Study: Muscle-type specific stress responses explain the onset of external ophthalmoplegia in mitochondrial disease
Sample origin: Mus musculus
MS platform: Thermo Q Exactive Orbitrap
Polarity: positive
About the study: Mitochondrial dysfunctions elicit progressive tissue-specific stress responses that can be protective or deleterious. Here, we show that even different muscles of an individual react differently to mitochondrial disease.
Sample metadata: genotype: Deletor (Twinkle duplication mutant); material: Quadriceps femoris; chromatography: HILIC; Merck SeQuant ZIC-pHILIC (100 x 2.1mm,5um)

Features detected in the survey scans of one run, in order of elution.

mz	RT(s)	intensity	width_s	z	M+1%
269.137	128	4.3e5	20	-	-
283.153	128	3.7e5	14	-	-
246.170	129	2.3e6	15	-	-
167.107	129	2.1e6	27	-	-
202.180	129	1.9e6	16	-	-
229.144	129	1.7e6	14	-	-
520.333	129	1.2e6	14	-	-
183.138	129	1.2e6	16	-	-
107.049	129	1.2e6	20	-	-
137.060	129	1.1e6	13	-	-
209.118	129	9.6e5	19	-	-
192.139	129	8.8e5	15	-	-
213.113	129	8.3e5	21	-	-
191.107	129	7.5e5	24	-	-
219.123	129	5.7e5	15	-	-
231.159	129	5.7e5	10	-	-
125.096	129	4.5e5	14	-	-
282.205	129	4.3e5	17	-	-
367.246	129	4.0e5	20	-	-
520.276	129	3.9e5	8	-	-
324.216	129	3.8e5	7	-	-
178.159	129	3.8e5	16	-	-
274.142	129	3.3e5	9	-	-
310.201	129	3.2e5	15	-	-
289.141	129	3.2e5	12	-	-
228.139	129	3.2e5	9	-	-
217.107	130	2.3e6	19	-	-
252.160	130	1.7e6	16	-	-
299.123	130	1.4e6	12	-	-
194.118	130	8.0e5	28	-	-
564.359	130	7.8e5	14	-	-
149.096	130	7.8e5	20	-	-
193.159	130	7.1e5	16	-	-
622.365	130	5.7e5	10	-	-
268.212	130	5.6e5	10	-	-
224.186	130	5.5e5	6	-	-
352.197	130	4.8e5	8	-	-
350.218	130	3.9e5	9	-	-
256.191	130	3.2e5	7	-	-
131.086	130	2.7e5	10	-	-
171.102	132	2.6e6	13	-	-
273.168	132	2.5e6	21	-	-
188.128	132	1.9e6	12	-	-
211.133	132	1.7e6	15	-	-
222.149	132	1.5e6	14	-	-
238.121	132	1.4e6	10	-	-
180.160	132	1.4e6	9	-	-
232.133	132	1.1e6	17	-	-
190.108	132	1.1e6	12	-	-
200.201	132	1.0e6	17	-	-
153.091	132	9.5e5	19	-	-
242.175	132	9.4e5	15	-	-
290.160	132	9.4e5	14	-	-
107.070	132	7.1e5	12	-	-
177.091	132	6.7e5	16	-	-
207.102	132	6.5e5	19	-	-
250.144	132	5.4e5	21	-	-
208.170	132	5.3e5	12	-	-
578.339	132	4.9e5	10	-	-
287.149	132	4.8e5	16	-	-
300.181	132	4.6e5	8	-	-
217.163	132	4.4e5	16	-	-
321.168	132	4.4e5	9	-	-
295.116	132	4.3e5	7	-	-
266.173	133	2.3e6	9	-	-
476.307	133	2.2e6	12	1	18
198.186	133	1.9e6	15	-	-
341.158	133	1.2e6	12	-	-
173.081	133	1.2e6	10	-	-
234.149	133	1.1e6	19	-	-
237.169	133	9.8e5	14	-	-
534.311	133	7.3e5	10	-	-
158.154	133	7.0e5	24	-	-
314.218	133	5.1e5	12	-	-
218.126	133	5.1e5	15	-	-
220.147	133	5.0e5	19	-	-
204.160	133	4.9e5	9	-	-
224.165	133	4.9e5	13	-	-
123.117	133	4.9e5	19	-	-
349.186	133	4.7e5	15	-	-
248.165	133	4.4e5	19	-	-
284.171	133	4.2e5	7	-	-
133.065	133	4.0e5	12	-	-
170.154	133	3.8e5	17	-	-
383.106	133	3.3e5	10	-	-
238.180	133	3.3e5	7	-	-
173.096	133	3.0e5	13	-	-
346.223	134	1.6e6	17	-	-
234.134	134	1.5e6	19	-	-
187.133	134	1.5e6	9	-	-
169.123	134	1.4e6	14	-	-
200.165	134	1.4e6	15	-	-
336.202	134	1.3e6	13	-	-
172.170	134	1.1e6	15	-	-
270.191	134	1.1e6	14	-	-
202.108	134	1.1e6	14	-	-
130.159	134	1.1e6	29	-	-
139.076	134	9.1e5	16	-	-
216.123	134	8.7e5	10	-	-
193.123	134	7.7e5	19	-	-
